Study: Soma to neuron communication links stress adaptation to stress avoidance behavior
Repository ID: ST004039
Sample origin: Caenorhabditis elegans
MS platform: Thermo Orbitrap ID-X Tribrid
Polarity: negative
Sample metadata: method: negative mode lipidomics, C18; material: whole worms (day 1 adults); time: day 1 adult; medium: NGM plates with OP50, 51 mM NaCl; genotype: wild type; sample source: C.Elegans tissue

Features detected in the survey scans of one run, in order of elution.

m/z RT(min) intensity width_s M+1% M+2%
339.2536 1.22 1.3e5 9 - -
291.1447 1.22 1.3e5 24 - -
505.2651 1.22 1.3e5 17 - -
471.2595 1.22 1.1e5 20 - -
377.2177 1.22 1.1e5 21 - -
503.2858 1.22 1.0e5 17 - -
341.2692 1.22 9.8e4 14 - -
475.2907 1.22 9.6e4 18 - -
527.2708 1.22 9.5e4 14 - -
449.2025 1.22 9.3e4 160 - -
421.2440 1.22 8.3e4 17 - -
397.3318 1.22 8.3e4 17 - -
431.1835 1.22 8.3e4 14 - -
371.2435 1.22 7.6e4 30 - -
423.1513 1.22 7.4e4 6 - -
575.3069 1.22 7.0e4 11 - -
523.2754 1.22 6.8e4 23 - -
404.2001 1.22 6.8e4 6 - -
403.2696 1.22 6.5e4 49 - -
479.2494 1.22 6.3e4 24 - -
397.2590 1.22 6.1e4 29 - -
480.2083 1.22 5.6e4 12 - -
589.3228 1.22 5.6e4 12 - -
485.2755 1.22 5.3e4 52 - -
313.2018 1.24 1.2e5 32 - -
455.2645 1.24 8.4e4 8 - -
291.0908 1.24 8.3e4 9 - -
396.1505 1.24 7.1e4 17 - -
551.3071 1.24 7.1e4 5 - -
339.2173 1.24 6.3e4 37 - -
479.2129 1.24 5.1e4 38 - -
288.1168 1.24 5.1e4 12 - -
554.2452 1.24 4.8e4 11 - -
325.1477 1.27 1.3e5 14 - -
316.9787 1.27 5.0e4 35 - -
309.2070 1.32 9.9e4 32 - -
413.1964 1.35 1.4e5 14 31 -
448.0949 1.35 9.5e4 14 - -
294.1235 1.35 8.0e4 11 - -
279.1088 1.35 6.2e4 8 - -
612.3142 1.35 5.2e4 6 - -
498.2623 1.37 3.4e5 9 31 -
424.2466 1.37 9.4e4 8 - -
346.2595 1.40 8.2e4 14 - -
267.1963 1.42 1.0e5 26 - -
474.2622 1.45 3.0e5 9 23 -
359.0471 1.47 1.1e5 11 - -
547.0767 1.50 7.5e4 12 - -
293.1393 1.52 3.6e5 14 19 -
574.3147 1.52 1.5e5 12 35 -
467.2431 1.52 1.1e5 15 40 -
450.2622 1.55 4.1e5 9 22 -
428.2075 1.55 7.3e4 6 - -
494.2883 1.55 5.8e4 9 - -
334.9194 1.57 5.8e4 11 - -
315.1964 1.60 2.6e5 15 22 -
442.1387 1.60 1.8e5 12 - -
379.1431 1.60 1.6e5 12 - -
313.0783 1.60 1.0e5 15 - -
415.1196 1.60 9.9e4 14 - -
439.1643 1.60 9.1e4 14 - -
493.1358 1.60 7.5e4 12 - -
525.2009 1.60 6.9e4 11 - -
417.1166 1.60 5.6e4 11 - -
553.1958 1.60 4.9e4 12 - -
362.1318 1.62 5.6e4 11 - -
353.0910 1.68 2.2e5 11 - -
350.2333 1.68 1.1e5 11 - -
293.0701 1.68 1.0e5 12 - -
311.1685 1.73 6.7e4 11 - -
453.1565 1.73 6.2e4 14 - -
754.3928 1.73 5.6e4 18 - -
476.2778 1.75 1.6e5 8 23 -
326.2336 1.75 5.9e4 14 - -
473.2744 1.75 5.3e4 27 - -
682.3330 1.78 2.0e5 14 - -
301.2171 1.78 1.6e5 12 - -
603.3040 1.78 7.9e4 15 - -
586.3147 1.78 5.5e4 9 - -
271.2277 1.80 3.4e5 23 16 -
314.2335 1.80 3.2e5 12 28 -
441.1074 1.80 1.5e5 20 - -
764.3362 1.80 5.5e4 14 - -
319.2277 1.83 4.0e5 21 26 -
538.3146 1.83 1.4e5 9 31 -
459.1868 1.83 4.9e4 78 - -
630.3868 1.83 4.9e4 23 - -
389.1449 1.83 4.6e4 76 - -
269.2120 1.85 4.8e5 46 18 -
580.2655 1.85 1.2e5 9 - -
526.2936 1.85 8.8e4 12 - -
683.3363 1.85 8.4e4 12 - -
475.1144 1.85 8.0e4 9 - -
318.2153 1.85 5.9e4 58 - -
603.3384 1.85 5.8e4 15 - -
323.1170 1.88 3.7e5 12 10 -
302.2335 1.88 3.0e5 11 21 -
383.1381 1.88 1.7e5 12 - -
296.2229 1.88 7.6e4 15 - -
698.3669 1.90 7.5e4 23 47 -
324.1163 1.90 5.6e4 11 - -
421.2261 1.93 2.4e5 8 - -
317.2120 1.93 2.2e5 53 - -
352.2489 1.93 1.8e5 14 20 -
658.3334 1.93 5.6e4 11 - -
474.2622 1.98 3.6e5 12 27 -
436.2465 1.98 1.8e5 6 - -
464.2779 1.98 1.4e5 9 - -
276.1603 1.98 5.6e4 9 - -
293.2120 2.01 2.5e5 20 19 -
526.3146 2.01 2.2e5 9 29 -
462.2622 2.01 8.8e4 8 - -
303.1534 2.01 7.7e4 9 - -
526.2575 2.03 1.1e5 11 - -
564.3303 2.06 9.6e4 11 - -
376.2489 2.08 1.4e5 12 31 -
321.2433 2.11 2.8e5 21 29 -
424.2465 2.13 4.6e5 8 19 -
346.1445 2.13 1.0e5 15 - -
325.1841 2.13 9.5e4 11 - -
450.2621 2.16 2.2e5 8 27 -
351.1660 2.16 1.2e5 14 - -
268.2281 2.16 1.2e5 12 - -
314.2336 2.16 5.4e4 11 - -
304.2047 2.16 4.9e4 8 - -
644.4024 2.18 1.0e5 17 40 -
317.1544 2.18 7.5e4 12 - -
684.3487 2.18 6.0e4 23 - -
369.2101 2.18 5.7e4 9 - -
309.2797 2.18 4.8e4 73 - -
582.2812 2.18 4.8e4 15 - -
552.3303 2.21 3.0e5 11 32 -
312.2543 2.21 7.7e4 12 - -
310.2386 2.21 6.9e4 14 - -
750.3981 2.21 6.0e4 18 - -
372.2752 2.23 1.1e5 11 - -
373.0448 2.23 9.5e4 11 - -
435.1512 2.26 2.7e5 14 21 -
350.2366 2.26 9.0e4 9 - -
378.2645 2.29 3.5e5 12 21 -
257.2120 2.29 9.7e4 26 - -
291.0908 2.31 1.4e5 12 - -
308.1208 2.31 9.2e4 12 - -
478.2570 2.31 4.8e4 9 - -
379.1431 2.34 5.8e4 11 - -
285.2434 2.36 3.7e5 26 21 -
361.1324 2.36 3.2e5 14 - -
764.4136 2.36 1.1e5 20 46 -
295.2277 2.39 2.9e5 64 20 -
250.1447 2.39 9.8e4 14 - -
622.3328 2.39 6.7e4 9 - -
471.2962 2.39 4.7e4 20 - -
575.1079 2.41 8.7e4 12 - -
596.3338 2.44 7.7e4 6 - -
528.2730 2.44 7.7e4 17 - -
561.2549 2.44 5.6e4 88 - -
558.2809 2.46 1.7e5 8 - -
532.3041 2.51 1.8e5 8 - -
660.3489 2.51 1.2e5 11 - -
565.0675 2.51 1.1e5 9 - -
377.1639 2.51 5.0e4 11 - -
504.3089 2.54 5.7e4 14 - -
441.2125 2.54 5.1e4 82 - -
367.0887 2.56 7.1e4 23 - -
430.3534 2.59 1.2e5 14 - -
339.1996 2.59 6.6e4 15 - -
272.2310 2.59 5.6e4 14 - -
409.2591 2.59 5.2e4 15 - -
620.3562 2.59 4.8e4 6 - -
281.2121 2.62 9.2e4 24 - -
466.2571 2.62 5.5e4 9 - -
271.2277 2.67 3.4e5 14 - -
273.1859 2.67 3.1e5 15 21 -
323.2590 2.67 1.7e5 21 28 -
470.3483 2.67 5.8e4 8 - -
408.1507 2.69 4.8e4 17 - -
504.2727 2.72 3.9e5 8 26 -
282.2438 2.74 2.4e5 11 - -
318.2204 2.74 2.0e5 11 - -
328.2492 2.74 2.0e5 11 - -
320.2174 2.74 8.3e4 9 - -
380.2360 2.74 5.3e4 9 - -
300.2542 2.77 5.1e4 12 - -
546.2811 2.79 9.7e4 8 - -
686.3648 2.79 5.8e4 8 - -
360.2753 2.79 5.2e4 11 - -
455.2283 2.79 4.7e4 35 - -
535.2392 2.79 4.6e4 23 - -
312.2543 2.82 2.3e5 12 - -
372.2752 2.82 1.3e5 11 - -
473.2747 2.82 1.0e5 23 - -
381.2620 2.82 7.8e4 21 - -
549.2549 2.82 6.0e4 44 - -
799.0080 2.84 9.8e4 6 - -
439.1098 2.84 4.6e4 15 - -
536.2989 2.87 2.9e5 8 - -
648.3489 2.87 2.1e5 11 - -
599.2200 2.87 8.0e4 11 - -
531.2443 2.87 7.1e4 70 - -
552.3306 2.87 6.5e4 9 - -
